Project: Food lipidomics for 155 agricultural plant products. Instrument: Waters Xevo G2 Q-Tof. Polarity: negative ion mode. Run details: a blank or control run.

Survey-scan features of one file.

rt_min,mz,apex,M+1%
12.53,112.999,1.4e2,-
12.54,119.943,3.2e2,-
12.54,128.033,1.2e2,-
12.55,195.807,4.7e2,-
12.55,146.966,1.9e2,-
12.55,130.042,4.2e2,-
12.55,286.752,2.5e2,-
12.55,485.298,1.7e2,-
12.55,162.840,2.1e2,-
12.56,695.473,3.1e2,-
12.56,187.943,2.1e2,-
12.56,136.051,1.7e2,-
12.56,160.846,1.7e2,-
12.57,142.881,4.1e2,-
12.57,255.822,2.5e2,-
12.57,106.039,2.4e2,-
12.57,221.842,2.0e2,-
12.58,318.719,1.5e2,-
12.58,134.034,4.7e2,-
12.58,124.055,4.1e2,-
12.58,127.051,1.9e2,-
12.59,670.458,1.4e2,-
12.59,142.884,2.6e2,-
12.59,324.708,2.4e2,-
12.60,322.709,4.0e2,-
12.60,130.041,1.2e2,-
12.60,320.713,4.9e2,-
12.60,221.846,2.9e2,-
12.60,146.879,3.0e2,-
12.61,111.022,1.1e2,-
12.62,146.963,4.6e2,-
12.62,182.836,1.7e2,-
12.62,672.459,1.5e2,-
12.63,142.880,2.6e2,-
12.63,174.952,2.0e2,-
12.63,695.464,4.6e2,-
12.63,324.715,1.5e2,-
12.63,219.841,2.3e2,-
12.64,699.489,2.6e2,-
12.64,125.036,1.2e2,-
12.64,187.939,2.4e2,-
12.64,138.023,1.7e2,-
12.65,137.007,2.7e2,-
12.65,669.445,4.0e2,-
12.65,199.806,2.1e2,-
12.65,123.054,1.8e2,-
12.66,322.714,3.5e2,-
12.67,216.908,3.0e2,-
12.67,148.052,2.0e2,-
12.67,194.084,1.6e2,-
12.67,672.463,2.7e2,-
12.67,133.042,2.3e2,-
12.67,120.054,2.7e2,-
12.67,696.465,2.7e2,-
12.68,146.966,3.9e2,-
12.68,693.435,3.5e2,-
12.68,113.033,1.4e2,-
12.68,169.881,1.2e2,-
12.69,221.841,3.9e2,-
12.69,697.481,1.8e2,-
12.69,127.050,1.5e2,-
12.70,670.451,3.6e2,-
12.70,320.718,2.9e2,-
12.70,257.821,1.9e2,-
12.70,123.053,1.6e2,-
12.70,137.035,1.6e2,-
12.72,148.055,3.8e2,-
12.72,673.476,1.9e2,-
12.72,142.882,4.3e2,-
12.72,195.811,4.2e2,-
12.72,182.840,2.1e2,-
12.73,324.708,3.2e2,-
12.73,123.057,2.1e2,-
12.74,146.965,2.9e2,-
12.74,106.042,2.6e2,-
12.75,697.484,2.6e2,-
12.75,174.956,2.2e2,-
12.75,134.034,1.8e2,-
12.75,255.827,2.6e2,-
12.76,197.808,5.0e2,-
12.76,157.931,2.0e2,-
12.76,107.025,1.3e2,-
12.76,231.927,1.6e2,-
12.76,146.881,1.2e2,-
12.77,669.448,4.1e2,-
12.77,257.816,3.6e2,-
12.77,324.718,3.5e2,-
12.78,106.039,1.8e2,-
12.79,127.054,1.8e2,-
12.79,122.035,1.7e2,-
12.80,322.712,3.5e2,-
12.80,137.005,1.9e2,-
12.80,143.865,2.4e2,-
12.80,134.865,2.2e2,-
12.80,791.412,2.0e2,-
12.80,136.051,1.2e2,-
12.81,134.036,3.6e2,-
12.81,197.806,2.4e2,-
12.81,255.819,1.6e2,-
12.81,123.058,2.8e2,-
12.81,187.946,2.6e2,-
12.81,430.627,1.4e2,-
12.82,189.855,3.2e2,-
12.82,187.862,4.9e2,-
12.82,670.457,3.3e2,-
12.83,693.444,2.8e2,-
12.83,324.711,2.7e2,-
12.83,669.442,4.5e2,-
12.83,132.869,3.1e2,-
12.83,107.026,2.2e2,-
12.83,195.812,2.0e2,-
12.84,693.457,2.0e2,-
12.85,318.712,1.1e2,-
12.86,142.884,2.4e2,-
12.86,106.044,1.4e2,-
12.87,164.837,4.7e2,-
12.87,180.921,2.0e2,-
12.88,695.469,4.6e2,-
12.88,187.860,4.7e2,-
12.88,144.881,3.7e2,-
12.89,106.041,2.7e2,-
12.89,191.946,1.6e2,-
12.89,182.921,3.3e2,-
12.89,693.446,2.5e2,-
12.90,142.880,2.1e2,-
12.90,210.951,1.4e2,-
12.90,132.868,3.0e2,-
12.90,182.834,2.5e2,-
12.90,670.461,2.5e2,-
12.91,318.932,2.5e2,-
12.91,141.870,2.1e2,-
12.92,130.966,3.7e2,-
12.92,169.876,3.6e2,-
12.92,188.970,2.2e2,-
12.92,180.926,4.4e2,-
12.92,187.863,3.4e2,-
12.93,146.962,3.7e2,-
12.93,144.883,4.4e2,-
12.93,219.842,2.9e2,-
12.93,228.980,2.8e2,-
12.93,164.836,2.6e2,-
12.94,696.463,3.4e2,-
12.94,170.868,2.2e2,-
12.94,671.460,4.0e2,31
12.94,136.865,2.6e2,-
12.95,137.039,1.6e2,-
12.95,148.052,1.5e2,-
12.95,134.864,2.1e2,-
12.96,126.880,1.6e2,-
12.96,188.974,4.5e2,-
12.96,189.859,1.4e2,-
12.96,162.842,4.1e2,-
12.96,182.919,3.8e2,-
12.97,132.862,1.3e2,-
12.97,180.923,4.2e2,-
12.97,180.896,3.7e2,-
12.98,146.965,3.6e2,-
12.98,141.871,1.7e2,-
12.98,210.947,1.6e2,-
12.98,169.876,2.6e2,-
12.99,669.448,3.4e2,-
13.00,187.865,4.3e2,-
13.00,261.895,2.0e2,-
13.00,693.466,3.3e2,-
13.00,178.975,1.9e2,-
13.01,170.869,2.4e2,-
13.01,123.055,2.0e2,-
13.02,226.901,2.0e2,-
13.02,430.631,1.8e2,-
13.02,310.865,2.3e2,-
13.02,142.878,1.6e2,-
13.02,203.938,2.1e2,-
13.03,219.846,2.6e2,-
13.03,190.932,2.1e2,-
13.04,170.872,3.3e2,-
13.04,324.715,2.8e2,-
13.04,188.968,2.0e2,-
13.04,180.899,4.1e2,-
13.04,187.863,3.3e2,-
13.04,102.947,3.2e2,-
13.05,146.962,2.8e2,-
13.05,136.864,2.4e2,-
13.05,143.865,1.2e2,-
13.05,206.972,2.7e2,-
13.06,130.966,4.1e2,-
13.07,696.472,1.6e2,-
13.07,256.955,3.6e2,-
13.07,187.858,3.5e2,-
13.07,182.833,2.8e2,-
13.07,106.044,2.7e2,-
13.07,144.883,2.2e2,-
13.08,252.993,2.9e2,-
13.08,671.456,1.8e2,-
13.09,134.862,3.4e2,-
13.09,170.872,2.8e2,-
13.09,102.951,2.3e2,-
13.10,126.883,3.2e2,-
13.10,197.887,2.3e2,-
13.10,188.972,2.0e2,-
13.10,172.866,4.4e2,-
